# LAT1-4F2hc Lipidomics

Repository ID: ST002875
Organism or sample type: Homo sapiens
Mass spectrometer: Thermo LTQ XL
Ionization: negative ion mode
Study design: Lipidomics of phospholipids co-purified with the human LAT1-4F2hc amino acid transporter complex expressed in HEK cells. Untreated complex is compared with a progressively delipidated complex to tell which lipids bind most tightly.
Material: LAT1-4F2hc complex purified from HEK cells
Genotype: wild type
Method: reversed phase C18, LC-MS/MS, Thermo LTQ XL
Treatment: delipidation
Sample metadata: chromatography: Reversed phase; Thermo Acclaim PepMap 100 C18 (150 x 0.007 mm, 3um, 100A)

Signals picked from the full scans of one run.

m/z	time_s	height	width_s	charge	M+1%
457.139	33	1.3e4	15	-	-
595.720	44	1.6e4	12	-	-
604.616	142	1.6e4	43	-	-
617.892	150	1.3e4	15	-	-
635.321	156	1.5e4	17	-	-
604.618	170	1.5e4	13	-	-
593.321	171	1.7e4	38	-	-
610.823	264	1.5e4	98	-	-
611.327	270	1.5e4	19	-	-
601.345	314	1.5e4	72	-	-
502.416	318	1.7e4	82	-	-
1079.641	327	1.5e4	55	-	-
546.274	364	1.4e4	48	-	-
599.325	370	1.7e4	18	-	-
509.272	378	1.7e4	17	-	-
450.965	451	1.6e4	12	-	-
538.090	451	1.4e4	28	-	-
638.029	452	1.7e4	10	-	-
803.140	454	1.6e4	18	-	-
595.117	477	1.7e4	6	-	-
451.287	497	1.5e4	24	-	-
595.101	513	1.8e4	24	-	-
442.562	518	1.2e4	18	-	-
595.526	541	1.7e4	8	-	-
449.272	546	1.5e4	16	-	-
595.102	555	1.5e4	17	-	-
403.230	559	1.5e4	10	-	-
879.656	890	1.8e4	40	-	-
619.037	947	1.6e4	83	-	-
636.506	950	1.7e4	42	-	-
609.368	950	1.5e4	92	-	-
834.391	990	1.8e4	66	-	-
617.282	990	1.7e4	71	-	-
589.036	1057	1.6e4	23	-	-
639.682	1062	1.6e4	21	-	-
606.350	1064	1.6e4	9	-	-
595.827	1066	1.4e4	13	-	-
623.284	1135	1.6e4	66	-	-
608.186	1144	1.2e4	72	-	-
776.395	1270	1.4e4	6	-	-
754.570	1273	1.7e4	16	-	-
600.828	1275	1.6e4	31	-	-
412.964	1319	1.7e4	45	-	-
613.368	1326	1.6e4	25	-	-
776.395	1328	1.6e4	48	-	-
443.086	1334	1.8e4	92	-	-
449.072	1334	1.7e4	144	-	-
595.656	1334	1.5e4	25	-	-
569.339	1359	1.8e4	26	-	-
600.827	1362	1.6e4	43	-	-
657.365	1387	1.4e4	23	-	-
572.288	1395	1.8e4	36	-	-
449.072	1403	1.5e4	36	-	-
443.087	1406	1.8e4	22	-	-
412.963	1407	1.5e4	60	-	-
563.293	1408	1.3e4	21	-	-
683.333	1421	1.8e4	53	-	-
609.438	1427	1.5e4	34	-	-
600.829	1448	1.5e4	21	-	-
617.892	1452	1.7e4	31	-	-
449.071	1466	1.8e4	94	-	-
622.255	1470	1.7e4	7	-	-
617.893	1470	1.3e4	22	-	-
547.266	1473	1.7e4	6	-	-
609.437	1475	1.8e4	17	-	-
442.633	1505	1.2e4	30	-	-
547.471	1512	1.6e4	50	-	-
833.388	1523	1.6e4	25	-	-
610.823	1538	1.7e4	39	-	-
636.505	1539	1.8e4	47	-	-
442.654	1542	1.2e4	18	-	-
833.387	1551	1.8e4	31	-	-
572.288	1556	1.7e4	13	-	-
636.505	1562	1.8e4	21	-	-
438.002	1566	1.6e4	7	-	-
412.964	1566	1.5e4	8	-	-
547.472	1568	1.8e4	9	-	-
412.963	1586	1.6e4	41	-	-
657.365	1591	1.8e4	32	-	-
449.071	1604	1.7e4	39	-	-
636.505	1618	1.7e4	28	-	-
449.071	1625	1.6e4	17	-	-
604.616	1635	1.6e4	39	-	-
583.746	1636	1.6e4	13	-	-
465.188	1642	1.8e4	42	-	-
453.521	1644	1.6e4	45	-	-
547.472	1655	1.5e4	27	-	-
459.719	1656	1.6e4	14	-	-
627.766	1663	1.8e4	13	-	-
595.680	1671	1.8e4	12	-	-
604.616	1671	1.8e4	21	-	-
622.256	1671	1.8e4	22	-	-
412.964	1671	1.6e4	9	-	-
833.386	1671	1.3e4	12	-	-
509.274	1674	1.7e4	16	-	-
601.345	1688	1.6e4	44	-	-
833.388	1700	1.4e4	18	-	-
606.311	1706	1.8e4	47	-	-
438.002	1713	1.5e4	5	-	-
547.472	1718	1.6e4	47	-	-
624.288	1718	1.5e4	28	-	-
591.578	1719	1.2e4	39	-	-
631.333	1723	1.8e4	9	-	-
563.292	1723	1.7e4	24	-	-
547.472	1750	1.3e4	21	-	-
775.390	1760	1.8e4	18	-	-
624.287	1779	1.7e4	54	-	-
606.310	1806	1.6e4	48	-	-
563.293	1812	1.8e4	39	-	-
572.289	1818	1.8e4	51	-	-
547.472	1831	1.5e4	16	-	-
593.316	1840	1.8e4	28	-	-
453.294	1841	1.3e4	24	-	-
610.823	1842	1.6e4	16	-	-
405.283	1850	1.8e4	75	-	-
443.086	1856	1.7e4	17	-	-
438.002	1856	1.6e4	33	-	-
596.237	1860	1.7e4	16	-	-
775.390	1871	1.8e4	14	-	-
601.344	1873	1.7e4	70	-	-
604.617	1877	1.6e4	35	-	-
563.292	1877	1.5e4	71	-	-
449.071	1903	1.8e4	28	-	-
572.288	1903	1.3e4	36	-	-
412.963	1909	1.3e4	45	-	-
569.340	1913	1.5e4	21	-	-
438.002	1920	1.7e4	17	-	-
574.318	1921	1.4e4	10	-	-
636.504	1922	1.7e4	20	-	-
728.318	1923	1.7e4	16	-	-
775.391	1925	1.8e4	31	-	-
442.681	1934	1.4e4	17	-	-
595.872	1935	1.7e4	27	-	-
412.963	1945	1.6e4	20	-	-
563.292	1947	1.5e4	19	-	-
568.317	1952	1.8e4	9	-	-
631.333	1953	1.7e4	27	-	-
412.964	1955	1.4e4	14	-	-
596.340	1975	1.8e4	17	-	-
1077.634	1975	1.6e4	15	-	-
604.616	2007	1.8e4	18	-	-
509.274	2023	1.3e4	24	-	-
606.489	2033	1.6e4	17	-	-
611.323	2036	1.7e4	29	-	-
449.272	2041	1.4e4	24	-	-
622.256	2050	1.8e4	14	-	-
834.391	2050	1.8e4	28	-	-
509.273	2050	1.7e4	69	-	-
442.652	2050	1.5e4	18	-	-
611.324	2057	1.5e4	45	-	-
449.272	2067	1.4e4	13	-	-
544.120	2107	1.3e4	29	-	-
610.823	2114	1.7e4	32	-	-
449.273	2119	1.6e4	38	-	-
617.893	2121	1.4e4	27	-	-
442.679	2125	1.5e4	23	-	-
601.345	2137	1.7e4	20	-	-
574.318	2145	1.7e4	50	-	-
604.616	2145	1.6e4	9	-	-
537.207	2146	1.5e4	34	-	-
611.324	2148	1.7e4	41	-	-
558.348	2159	1.7e4	32	-	-
457.139	2167	1.3e4	18	-	-
627.766	2168	1.6e4	18	-	-
596.128	2171	1.7e4	37	-	-
516.312	2171	1.1e4	20	-	-
855.368	2172	1.6e4	47	-	-
657.366	2181	1.7e4	25	-	-
403.303	2181	1.6e4	36	-	-
552.274	2190	1.8e4	53	-	-
743.295	2199	1.7e4	25	-	-
558.349	2202	1.7e4	34	-	-
636.504	2216	1.4e4	46	-	-
572.288	2223	1.7e4	24	-	-
449.272	2223	1.6e4	38	-	-
593.318	2249	1.8e4	19	-	-
547.267	2258	1.5e4	39	-	-
636.505	2263	1.8e4	10	-	-
558.348	2265	1.7e4	78	-	-
442.721	2265	1.5e4	14	-	-
606.312	2266	1.7e4	21	-	-
596.215	2305	1.5e4	17	-	-
442.722	2311	1.0e4	11	-	-
511.299	2318	1.2e4	11	-	-
569.340	2321	1.3e4	28	-	-
403.304	2328	1.8e4	100	-	-
546.273	2360	1.4e4	12	-	-
604.617	2367	1.5e4	40	-	-
449.271	2380	1.2e4	28	-	-
569.340	2408	1.5e4	21	-	-
583.746	2410	1.4e4	16	-	-
593.315	2410	1.4e4	10	-	-
606.310	2414	1.2e4	10	-	-
547.266	2434	1.8e4	45	-	-
614.171	2438	1.4e4	13	-	-
442.646	2438	1.2e4	26	-	-
593.316	2439	1.5e4	24	-	-
511.298	2442	1.3e4	12	-	-
775.391	2446	1.8e4	21	-	-
636.505	2459	1.8e4	19	-	-
631.332	2465	1.7e4	87	-	-
546.272	2465	1.4e4	26	-	-
601.345	2488	1.4e4	24	-	-
546.273	2503	1.3e4	11	-	-
547.267	2507	1.6e4	38	-	-
442.674	2507	1.0e4	15	-	-
509.275	2515	1.6e4	31	-	-
596.127	2528	1.6e4	22	-	-
547.267	2538	1.7e4	27	-	-
623.652	2555	1.5e4	23	-	-
596.530	2556	1.8e4	5	-	-
657.365	2591	1.7e4	25	-	-
443.086	2617	1.7e4	15	-	-
557.304	2622	1.6e4	16	-	-
596.414	2631	1.5e4	5	-	-
931.567	2647	1.7e4	12	-	-
605.240	2656	1.5e4	24	-	-
479.282	2673	1.7e4	23	-	-
606.311	2681	1.8e4	44	-	-
595.804	2701	1.7e4	16	-	-
442.581	2704	1.0e4	24	-	-
453.522	2706	1.6e4	9	-	-
593.314	2712	1.4e4	31	-	-
412.963	2715	1.6e4	45	-	-
595.789	2717	1.5e4	12	-	-
601.345	2719	1.4e4	17	-	-
605.241	2776	1.8e4	79	-	-
412.963	2776	1.8e4	34	-	-
457.139	2779	1.8e4	23	-	-
445.549	2779	1.8e4	19	-	-
513.311	2803	1.3e4	19	-	-
547.266	2804	1.3e4	26	-	-
405.283	2811	1.7e4	17	-	-
606.311	2812	1.6e4	34	-	-
593.316	2821	1.8e4	14	-	-
569.342	2834	1.7e4	22	-	-
775.391	2842	1.5e4	14	-	-
604.617	2842	1.5e4	12	-	-
595.538	2843	1.8e4	11	-	-
557.304	2862	1.6e4	20	-	-
442.560	2862	1.4e4	19	-	-
606.311	2870	1.8e4	16	-	-
605.241	2874	1.8e4	39	-	-
595.874	2885	1.8e4	18	-	-
611.324	2894	1.7e4	21	-	-
443.086	2894	1.7e4	32	-	-
595.432	2897	1.5e4	10	-	-
453.522	2904	1.7e4	12	-	-
636.505	2914	1.6e4	23	-	-
775.393	2933	1.8e4	10	-	-
593.316	2933	1.7e4	12	-	-
405.283	2936	1.8e4	51	-	-
606.312	2945	1.7e4	10	-	-
442.535	2947	1.1e4	15	-	-
623.651	2962	1.6e4	17	-	-
595.712	2963	1.8e4	11	-	-
593.315	2965	1.5e4	12	-	-
547.473	2976	1.4e4	27	-	-
623.650	2979	1.3e4	14	-	-
595.253	2987	1.7e4	5	-	-
595.674	2988	1.7e4	6	-	-
775.392	2990	1.8e4	32	-	-
